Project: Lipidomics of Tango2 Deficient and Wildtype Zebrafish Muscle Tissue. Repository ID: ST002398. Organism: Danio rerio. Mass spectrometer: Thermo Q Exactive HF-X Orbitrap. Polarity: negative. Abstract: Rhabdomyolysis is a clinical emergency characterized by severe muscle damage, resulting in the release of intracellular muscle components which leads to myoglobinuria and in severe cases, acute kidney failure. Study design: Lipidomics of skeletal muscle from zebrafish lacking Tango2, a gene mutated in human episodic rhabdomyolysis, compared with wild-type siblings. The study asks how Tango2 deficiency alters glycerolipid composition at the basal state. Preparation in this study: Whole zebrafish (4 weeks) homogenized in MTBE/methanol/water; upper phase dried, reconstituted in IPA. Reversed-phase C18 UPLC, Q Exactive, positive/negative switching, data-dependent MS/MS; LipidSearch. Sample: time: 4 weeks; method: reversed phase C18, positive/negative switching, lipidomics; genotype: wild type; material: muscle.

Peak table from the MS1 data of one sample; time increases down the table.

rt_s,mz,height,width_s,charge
595,218.8576,3.6e6,8,-
595,1613.1256,3.3e6,6,1
595,1007.8988,2.9e6,11,1
595,1660.1515,2.8e6,6,1
595,905.6139,1.6e6,7,-
595,892.6105,1.3e6,5,-
596,1555.1512,5.1e6,5,1
596,841.5819,5.0e6,10,-
596,860.6144,4.1e6,6,-
596,1540.0729,3.2e6,4,1
596,899.5607,3.0e6,12,-
596,1531.1361,2.8e6,9,-
596,1449.0837,2.8e6,5,-
596,848.5837,2.4e6,11,-
596,906.6175,2.0e6,5,-
596,666.5114,1.9e6,13,-
596,733.4833,1.5e6,7,-
597,1027.8687,6.4e6,11,1
597,1423.0678,4.0e6,5,1
597,688.4947,3.7e6,7,-
597,796.5142,3.0e6,9,-
597,781.5605,2.4e6,9,-
597,1017.8406,1.8e6,6,-
599,1505.1333,5.5e6,9,1
599,869.5565,4.9e6,6,1
599,760.5587,4.4e6,6,1
599,1508.0843,4.2e6,11,1
599,1478.0625,4.1e6,7,-
599,726.5466,3.5e6,6,1
599,697.4830,3.5e6,13,1
599,1518.1165,2.3e6,7,-
599,812.5361,1.0e6,6,-
600,1566.0786,5.6e6,6,1
600,774.5465,4.4e6,6,-
600,1504.0773,3.8e6,9,-
600,699.4990,3.5e6,6,-
600,856.5134,3.0e6,15,-
601,725.5150,2.6e6,9,-
601,255.2330,2.2e6,23,-
601,794.5336,1.8e6,5,-
601,858.5659,1.7e6,7,-
602,419.2574,1.7e6,22,-
602,671.4674,1.3e6,6,-
603,1648.1561,6.6e6,7,1
603,218.8577,5.2e6,11,-
603,279.2332,4.0e6,9,-
603,743.4857,3.8e6,11,1
603,1654.1158,2.7e6,11,1
603,1617.1031,1.8e6,17,-
605,1706.1359,3.5e6,5,-
605,937.5770,1.2e6,6,-
606,770.5068,1.7e6,7,-
607,1496.0744,5.8e6,9,1
607,1677.1369,5.5e6,5,1
607,824.5850,3.6e6,15,-
607,1606.1087,1.8e6,7,-
607,1720.1525,1.8e6,5,-
607,303.2330,1.7e6,5,-
607,630.5153,1.5e6,9,-
608,1626.1125,6.0e6,5,1
608,696.4988,3.2e6,5,-
608,1693.1356,3.1e6,6,1
608,1484.0759,2.0e6,5,-
608,1516.0467,1.6e6,5,-
608,1559.1143,1.3e6,5,-
610,688.4941,6.6e6,9,1
610,1646.1652,5.7e6,5,-
610,1568.1085,5.6e6,6,1
610,844.5897,2.5e6,6,-
610,1540.1131,2.4e6,10,-
610,1447.0847,2.1e6,6,-
610,1653.1360,1.7e6,5,-
611,1598.1305,5.6e6,11,1
611,807.5768,3.7e6,6,-
611,922.6205,3.4e6,7,1
611,814.5648,2.0e6,11,-
611,1631.1180,1.9e6,11,-
611,536.5059,1.5e6,5,-
611,1674.1782,1.4e6,5,-
611,1658.1500,1.4e6,5,-
612,1611.1422,6.1e6,11,-
612,1686.1736,3.9e6,6,1
612,797.5389,3.6e6,5,-
612,842.5477,1.1e6,6,-
613,1668.1266,3.3e6,7,-
613,1569.1619,3.0e6,5,1
613,1551.1212,2.9e6,19,1
613,1542.0952,2.3e6,7,-
613,1541.1223,9.1e5,11,-
614,1504.0783,6.2e6,5,1
614,1488.1036,5.0e6,8,-
614,1465.1055,1.9e6,6,-
614,862.0285,1.4e6,12,-
616,1495.0354,6.1e6,5,1
616,1451.0985,4.3e6,5,1
616,1620.1195,3.4e6,10,-
616,1539.1100,2.9e6,10,-
616,814.5032,2.0e6,6,-
616,820.0771,1.9e6,33,-
616,1476.0956,1.8e6,8,-
616,567.5084,1.8e6,6,-
616,1517.1166,1.7e6,5,-
617,1466.0615,6.8e6,5,1
617,327.2335,6.0e6,7,-
617,823.5342,5.9e6,16,1
617,218.8601,5.6e6,8,-
617,1498.0880,5.4e6,6,1
617,565.5114,4.6e6,9,-
617,1481.1092,3.0e6,13,-
617,574.5337,3.0e6,6,-
617,1477.1081,2.8e6,8,-
617,436.2841,2.8e6,5,-
617,1526.0492,2.5e6,5,-
617,1278.0613,2.3e6,5,-
617,266.2492,2.3e6,6,-
617,462.2999,2.2e6,6,-
617,265.1482,1.3e6,18,-
617,1509.0791,1.2e6,13,-
618,1460.0738,4.2e6,5,1
618,750.5147,3.8e6,10,-
618,528.5281,3.6e6,6,-
618,592.5307,1.5e6,9,-
618,854.0905,1.2e6,6,-
619,1524.1061,6.1e6,10,-
619,1544.1067,6.0e6,6,1
619,437.4004,3.1e6,7,-
619,568.4963,2.6e6,15,-
619,522.4902,2.3e6,12,-
619,279.2331,1.6e6,8,-
619,844.0701,1.1e6,27,-
620,1589.1568,5.3e6,6,-
620,1606.1178,3.9e6,16,1
620,937.5839,3.1e6,6,-
620,1484.0870,2.1e6,10,-
620,473.2837,8.6e5,6,-
622,798.5399,5.2e6,7,1
622,723.4969,4.0e6,11,1
622,673.4829,3.3e6,15,1
622,676.5303,2.5e6,6,-
622,857.6075,1.8e6,22,-
622,1542.0707,1.6e6,5,-
622,1496.0851,1.4e6,5,-
623,832.5144,5.2e6,6,1
623,736.5542,4.9e6,6,1
623,1570.1260,4.8e6,6,1
623,1514.0570,3.7e6,8,1
623,1482.1113,3.7e6,6,-
623,1540.0796,2.6e6,5,-
623,710.5155,2.3e6,6,-
623,218.8637,2.3e6,12,-
624,779.5817,3.6e6,5,-
624,1559.1265,3.2e6,17,-
624,893.6145,2.6e6,18,-
624,825.5883,2.3e6,24,-
624,864.6171,2.2e6,7,-
624,1061.7155,1.5e6,5,-
624,327.0053,8.3e5,8,-
625,762.5667,6.0e6,5,1
625,1660.1543,1.1e6,6,-
625,661.6164,1.0e6,6,-
625,920.1675,9.5e5,15,-
627,1721.1626,5.1e6,6,1
627,1738.2060,4.6e6,5,1
627,591.5738,4.3e6,7,1
627,1663.1773,3.6e6,5,1
627,1636.1536,2.8e6,7,-
627,811.6007,2.6e6,5,-
627,751.5789,2.5e6,6,-
627,702.5458,2.2e6,10,-
627,1685.1868,2.2e6,7,1
627,329.2487,1.4e6,8,-
627,746.5782,1.2e6,6,-
628,1668.1271,6.0e6,7,1
628,1688.1886,5.9e6,5,1
628,1700.1934,3.7e6,5,1
628,868.5591,3.5e6,6,1
628,218.8562,3.4e6,17,-
628,1676.1876,2.8e6,7,1
628,946.5816,2.4e6,7,-
628,1644.1304,2.1e6,6,-
628,1632.1246,9.5e5,12,1
628,688.4973,8.6e5,8,-
629,748.5016,3.8e6,10,-
629,1543.1515,3.8e6,5,-
629,700.5751,2.6e6,5,-
629,1621.1330,2.5e6,8,1
630,1583.1270,4.9e6,21,-
630,1556.1071,4.6e6,6,1
630,1532.1072,3.9e6,8,1
630,1613.1546,3.7e6,8,-
630,1609.1371,2.8e6,21,-
630,925.5834,1.3e6,8,-
630,729.6178,9.4e5,13,-
630,827.5660,8.8e5,7,-
631,1494.0935,5.3e6,6,1
631,708.5482,3.4e6,6,-
631,1486.0864,2.9e6,6,1
631,1490.0622,2.4e6,5,-
631,763.6021,2.4e6,5,-
631,1585.1443,2.0e6,10,-
